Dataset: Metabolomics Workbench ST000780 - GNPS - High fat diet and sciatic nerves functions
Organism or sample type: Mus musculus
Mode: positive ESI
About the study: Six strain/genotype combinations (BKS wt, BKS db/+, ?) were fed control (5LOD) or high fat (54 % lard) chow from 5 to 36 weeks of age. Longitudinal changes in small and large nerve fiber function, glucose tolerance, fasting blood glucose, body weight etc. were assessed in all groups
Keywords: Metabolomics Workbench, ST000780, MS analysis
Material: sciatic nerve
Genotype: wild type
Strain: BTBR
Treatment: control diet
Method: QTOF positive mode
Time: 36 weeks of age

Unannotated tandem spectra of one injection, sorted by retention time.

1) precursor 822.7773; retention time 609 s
{"mz_array": [522.4567,523.4610,524.4725,547.4694,548.4721,549.4777,550.4871,551.4894,576.5035,577.5073],
 "intensity_array": [28,30,10,21,63,93,96,100,31,40]}

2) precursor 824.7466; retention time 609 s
{"mz_array": [524.4644,548.4758,549.4761,550.4807,551.4845,552.4924,553.4954,578.5122,579.5112,824.7480],
 "intensity_array": [6,5,12,23,29,23,14,7,5,100]}

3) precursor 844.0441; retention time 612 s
{"mz_array": [125.0010,184.0717,545.4531,545.4695,547.4713,549.5066,573.4797,575.5092,659.5859,826.6889],
 "intensity_array": [4,100,7,5,16,7,16,26,14,4]}

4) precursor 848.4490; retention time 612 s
{"mz_array": [547.4682,548.4720,549.4781,550.4875,551.4910,573.4846,574.4875,575.4950,576.5020,577.5054],
 "intensity_array": [18,45,46,42,31,15,44,68,100,78]}

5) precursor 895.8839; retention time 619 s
{"mz_array": [88.0769,561.4852,563.5020,573.4924,575.4989,577.5151,587.5035,589.5166,601.5168,827.7111],
 "intensity_array": [26,100,56,28,83,22,42,92,48,10]}

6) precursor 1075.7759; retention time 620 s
{"mz_array": [195.0361,881.7446,1075.7847],
 "intensity_array": [91,8,100]}

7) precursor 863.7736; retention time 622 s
{"mz_array": [59.0631,265.2559,549.4833,551.4993,563.4899,564.5016,575.4978,577.5148,603.5320,863.7742],
 "intensity_array": [9,2,12,3,2,2,12,12,8,100]}

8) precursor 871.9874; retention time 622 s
{"mz_array": [184.0764,572.4768,573.4916,574.5004,575.4997,576.5187,599.4988,600.5115,601.5143,854.7141],
 "intensity_array": [100,22,19,42,60,34,23,21,19,23]}

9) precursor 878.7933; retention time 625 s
{"mz_array": [576.5036,577.5067,578.5105,579.5153,603.5221,604.5278,605.5323,606.5412,607.5449,878.7942],
 "intensity_array": [8,20,27,20,7,11,14,11,7,100]}

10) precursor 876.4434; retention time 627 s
{"mz_array": [575.5015,576.5037,577.5083,578.5197,579.5226,601.5175,602.5198,603.5253,604.5359,605.5388],
 "intensity_array": [44,100,78,45,31,17,51,51,41,31]}

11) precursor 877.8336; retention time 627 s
{"mz_array": [576.5046,577.5080,578.5126,579.5229,580.5264,602.5204,603.5239,604.5294,605.5389,606.5423],
 "intensity_array": [58,100,92,40,31,24,51,59,36,32]}

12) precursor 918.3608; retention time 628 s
{"mz_array": [612.8845,613.8868,614.8911],
 "intensity_array": [9,100,9]}

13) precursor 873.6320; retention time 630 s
{"mz_array": [184.0728,185.0764,573.4815,574.4884,575.4993,576.5015,600.5032,601.5101,602.5189,856.7422],
 "intensity_array": [100,12,47,82,56,99,28,52,84,36]}

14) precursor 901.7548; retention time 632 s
{"mz_array": [577.5162,578.5187,600.5025,601.5128,602.5160,603.5293,604.5312,628.5344,866.7615,884.7700],
 "intensity_array": [7,12,8,79,100,55,69,7,9,49]}

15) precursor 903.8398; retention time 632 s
{"mz_array": [601.5129,602.5186,603.5249,604.5305,605.5379,606.5421,886.7799],
 "intensity_array": [11,38,84,100,33,27,22]}

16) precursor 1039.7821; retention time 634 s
{"mz_array": [116.9688,195.0358,845.6487,845.6809,855.7177,881.7595,1039.7758],
 "intensity_array": [4,86,5,17,3,20,100]}

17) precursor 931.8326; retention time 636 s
{"mz_array": [184.0708,551.5002,577.5133,577.5406,603.5410,627.5426,632.5627,873.6850,873.7122,931.8372],
 "intensity_array": [2,3,4,2,5,4,3,4,11,100]}

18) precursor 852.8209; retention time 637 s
{"mz_array": [551.4999,552.5052,553.5089,577.5182,578.5211,579.5243],
 "intensity_array": [17,43,43,26,87,100]}

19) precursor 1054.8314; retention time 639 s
{"mz_array": [116.9681,195.0364,196.0391],
 "intensity_array": [5,100,12]}

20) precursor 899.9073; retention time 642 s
{"mz_array": [184.0720,576.5032,599.5018,600.5034,601.5172,602.5195,603.5278,604.5309,628.5323,882.7601],
 "intensity_array": [14,12,42,90,56,100,13,17,6,44]}

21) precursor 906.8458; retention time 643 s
{"mz_array": [603.5286,604.5347,605.5390,606.5425,607.5460,608.5585,889.7977],
 "intensity_array": [8,34,74,100,61,4,9]}

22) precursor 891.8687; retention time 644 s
{"mz_array": [576.5052,577.5165,578.5191,591.5303,592.5329,603.5312,604.5345,617.5472,618.5502,620.5667],
 "intensity_array": [15,32,49,76,100,45,69,30,56,15]}

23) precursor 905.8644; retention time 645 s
{"mz_array": [603.5305,604.5345,605.5385,606.5419,607.5514,608.5584,888.7966],
 "intensity_array": [23,66,100,84,6,5,11]}

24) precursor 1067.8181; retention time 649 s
{"mz_array": [116.9684,184.0714,195.0363,872.7059,873.7088,909.7913],
 "intensity_array": [5,6,100,8,87,18]}

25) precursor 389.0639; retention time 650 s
{"mz_array": [116.9688,134.9790,195.0363,371.0539,389.0668],
 "intensity_array": [31,5,100,18,6]}

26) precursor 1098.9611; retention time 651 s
{"mz_array": [237.0824,545.4550,547.4678,573.4852,575.5006,799.6755,801.6931,825.6903,827.7073,1098.9562],
 "intensity_array": [9,7,8,11,14,11,5,9,24,100]}

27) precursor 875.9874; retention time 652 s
{"mz_array": [575.5010,576.5046,577.5148,578.5187,601.5175,602.5194,603.5319,604.5350,690.6440,858.7576],
 "intensity_array": [52,100,19,27,14,31,23,44,13,10]}

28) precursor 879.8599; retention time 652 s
{"mz_array": [552.5040,577.5142,578.5173,579.5291,580.5320,605.5457,606.5484,608.5640,862.7874,876.9907],
 "intensity_array": [7,73,95,64,83,71,100,7,6,6]}

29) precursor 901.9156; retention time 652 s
{"mz_array": [184.0742,601.5153,602.5197,603.5330,604.5338,884.7726],
 "intensity_array": [8,55,100,24,48,19]}

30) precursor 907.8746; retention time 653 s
{"mz_array": [578.5179,579.5227,604.5353,605.5396,606.5460,607.5531,608.5564,633.5699,634.5728,890.8063],
 "intensity_array": [10,13,37,72,94,100,82,13,13,9]}
